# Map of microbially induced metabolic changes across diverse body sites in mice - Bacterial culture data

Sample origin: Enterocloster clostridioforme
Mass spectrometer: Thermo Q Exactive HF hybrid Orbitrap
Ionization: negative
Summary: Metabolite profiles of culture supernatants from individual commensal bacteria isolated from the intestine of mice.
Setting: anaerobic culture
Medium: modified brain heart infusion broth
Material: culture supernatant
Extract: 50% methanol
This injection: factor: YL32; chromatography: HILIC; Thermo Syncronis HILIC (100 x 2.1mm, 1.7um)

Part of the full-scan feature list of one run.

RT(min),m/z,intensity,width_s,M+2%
6.01,85.029,2.4e4,5,-
6.01,362.134,1.7e4,5,-
6.01,194.990,1.3e4,5,-
6.01,178.050,1.1e4,93,-
6.01,413.275,9.9e3,5,-
6.02,314.134,3.1e4,5,-
6.02,129.016,2.5e4,17,-
6.02,113.007,1.5e4,44,-
6.02,264.071,1.5e4,8,-
6.02,174.001,1.1e4,16,-
6.02,201.037,1.1e4,18,-
6.02,404.844,1.1e4,25,-
6.03,327.129,8.9e4,4,-
6.03,229.118,4.7e4,6,-
6.03,336.857,4.6e4,20,-
6.03,465.158,2.2e4,5,-
6.03,186.113,1.7e4,9,-
6.03,493.262,1.5e4,5,-
6.03,498.015,1.4e4,26,-
6.03,269.086,1.1e4,14,-
6.03,207.930,9.3e3,34,-
6.04,404.144,1.5e4,4,-
6.04,360.122,1.3e4,5,-
6.04,413.202,9.2e3,5,-
6.06,387.285,9.4e3,4,-
6.07,144.943,6.7e4,26,-
6.08,314.207,8.0e4,5,-
6.08,491.153,7.2e4,5,-
6.08,355.161,4.3e4,5,-
6.08,553.121,3.4e4,5,-
6.08,360.195,3.4e4,5,-
6.08,543.166,3.1e4,5,-
6.08,147.938,2.5e4,26,-
6.08,253.082,2.1e4,16,-
6.08,454.194,1.6e4,5,-
6.08,621.108,1.1e4,4,-
6.08,259.128,1.1e4,13,-
6.09,559.140,2.1e4,5,-
6.11,191.931,5.0e4,29,-
6.11,378.126,2.7e4,5,-
6.11,468.244,1.7e4,4,-
6.11,327.063,1.0e4,4,-
6.12,369.176,4.0e4,4,-
6.12,118.930,1.5e4,15,-
6.12,311.100,1.4e4,5,-
6.12,399.186,9.5e3,6,-
6.12,394.100,9.3e3,5,-
6.13,388.117,2.6e4,5,-
6.13,299.097,1.4e4,6,-
6.13,172.985,1.1e4,16,-
6.13,392.217,9.6e3,4,-
6.13,166.050,9.5e3,14,-
6.14,414.064,3.5e4,17,-
6.14,362.134,1.7e4,4,-
6.14,571.272,1.6e4,6,-
6.14,426.836,1.6e4,13,-
6.14,341.226,1.5e4,13,-
6.14,258.097,9.5e3,8,-
6.16,229.045,3.7e4,5,-
6.17,150.055,3.9e4,10,-
6.17,274.888,2.1e4,16,-
6.17,242.077,2.1e4,6,-
6.17,228.061,2.0e4,5,-
6.18,98.906,1.3e4,21,-
6.19,342.875,6.5e4,18,-
6.19,459.153,5.8e4,4,-
6.19,352.161,2.5e4,4,-
6.19,123.911,2.5e4,10,-
6.19,391.172,1.9e4,4,-
6.19,481.135,1.5e4,5,-
6.19,215.139,1.3e4,4,-
6.19,382.194,1.2e4,5,-
6.19,472.831,1.1e4,18,-
6.20,408.210,1.1e4,14,-
6.20,395.892,1.0e4,4,-
6.20,303.133,9.7e3,6,-
6.22,112.963,6.8e4,5,-
6.22,295.126,4.9e4,5,-
6.22,253.043,4.5e4,5,-
6.22,396.137,2.5e4,5,-
6.22,273.071,1.8e4,7,-
6.22,321.030,1.6e4,5,-
6.23,350.132,1.8e4,4,-
6.23,363.113,1.3e4,6,-
6.23,179.879,1.3e4,19,-
6.23,303.061,1.0e4,4,-
6.24,283.119,3.6e4,5,-
6.24,267.091,2.6e4,5,-
6.24,112.975,1.5e4,4,-
6.24,194.891,1.4e4,29,-
6.25,112.976,2.5e4,6,-
6.25,207.050,9.5e3,68,-
6.26,123.911,3.5e4,4,-
6.26,112.975,1.4e4,7,-
6.26,146.908,1.3e4,20,-
6.27,299.918,2.7e4,68,-
6.27,634.322,2.3e4,10,-
6.27,243.061,1.8e4,3,-
6.27,358.179,1.8e4,24,-
6.27,219.983,1.4e4,27,-
6.27,462.181,1.3e4,15,-
6.27,543.166,1.3e4,5,-
6.27,273.123,1.2e4,4,-
6.28,113.008,6.9e4,6,-
6.28,446.113,1.0e4,4,-
6.28,467.080,9.7e3,4,-
6.28,702.309,9.5e3,9,-
6.29,121.913,8.3e4,13,-
6.29,151.996,3.2e4,32,-
6.29,328.902,3.0e4,28,-
6.29,112.976,2.4e4,4,-
6.29,256.919,1.9e4,33,-
6.29,152.977,1.5e4,27,-
6.29,425.202,1.4e4,6,-
6.30,112.978,2.3e4,3,-
6.30,190.841,1.3e4,6,-
6.30,165.902,1.2e4,9,-
6.32,123.911,3.8e4,4,-
6.32,292.985,3.6e4,26,-
6.32,367.905,2.3e4,24,-
6.32,394.194,2.3e4,22,-
6.32,376.946,1.3e4,6,-
6.33,478.850,5.0e4,14,-
6.33,314.134,3.5e4,4,-
6.33,356.005,2.9e4,3,-
6.33,179.883,1.8e4,32,-
6.33,316.165,1.7e4,4,-
6.33,464.876,1.3e4,21,-
6.33,400.086,1.3e4,29,-
6.34,112.995,2.6e4,3,-
6.34,423.944,2.2e4,6,-
6.34,344.217,1.4e4,4,-
6.34,398.884,1.2e4,8,-
6.35,112.665,1.9e4,16,-
6.35,113.307,1.8e4,11,-
6.35,444.933,9.5e3,17,-
6.36,112.975,3.5e4,2,-
6.36,112.993,3.5e4,9,-
6.36,235.119,2.6e4,4,-
6.36,112.996,2.1e4,4,-
6.36,578.865,2.0e4,9,-
6.36,491.931,1.7e4,9,-
6.36,357.009,1.5e4,6,-
6.36,108.006,1.0e4,12,-
6.36,300.118,9.8e3,4,-
6.37,666.837,3.2e4,15,-
6.37,732.856,2.6e4,9,-
6.37,224.998,2.5e4,28,-
6.37,248.887,2.3e4,10,-
6.37,180.927,1.8e4,2,-
6.37,317.052,1.6e4,6,-
6.37,316.842,1.5e4,20,-
6.37,332.999,1.1e4,7,-
6.37,689.833,1.1e4,16,-
6.37,435.892,1.1e4,21,-
6.38,112.976,2.6e4,3,-
6.38,181.017,1.7e4,14,-
6.38,693.231,1.3e4,6,-
6.38,630.875,1.1e4,6,-
6.39,279.108,8.5e4,6,-
6.39,331.001,2.5e4,9,-
6.39,234.100,1.7e4,4,-
6.39,424.935,1.6e4,7,-
6.39,409.309,1.3e4,14,-
6.39,573.230,1.2e4,5,-
6.39,564.933,1.2e4,5,-
6.39,680.843,1.1e4,6,-
6.39,646.854,9.9e3,7,-
6.39,255.134,9.7e3,94,-
6.40,356.006,8.7e4,7,-
6.40,557.256,7.4e4,6,-
6.40,402.905,6.6e4,18,-
6.40,469.898,6.0e4,21,-
6.40,538.879,4.1e4,17,-
6.40,392.893,3.3e4,23,-
6.40,396.889,3.0e4,25,-
6.40,625.244,2.8e4,6,-
6.40,556.046,2.4e4,21,-
6.40,551.281,1.9e4,5,-
6.40,531.866,9.1e3,9,-
6.41,470.892,5.8e4,19,-
6.41,422.936,2.8e4,7,-
6.41,664.869,2.0e4,9,-
6.41,100.933,1.3e4,16,-
6.41,220.964,1.2e4,17,-
6.41,251.802,1.2e4,27,-
6.41,618.025,1.1e4,5,-
6.41,92.007,9.8e3,6,-
6.42,266.931,6.4e4,23,-
6.42,598.850,6.1e4,14,-
6.42,546.837,4.6e4,25,-
6.42,488.059,3.2e4,23,-
6.42,534.064,3.0e4,23,-
6.42,324.906,2.5e4,25,-
6.42,706.849,2.2e4,8,-
6.42,690.876,2.1e4,5,-
6.42,496.946,1.4e4,11,-
6.42,734.824,1.4e4,7,-
6.42,266.113,9.3e3,3,-
6.43,530.863,7.9e4,21,-
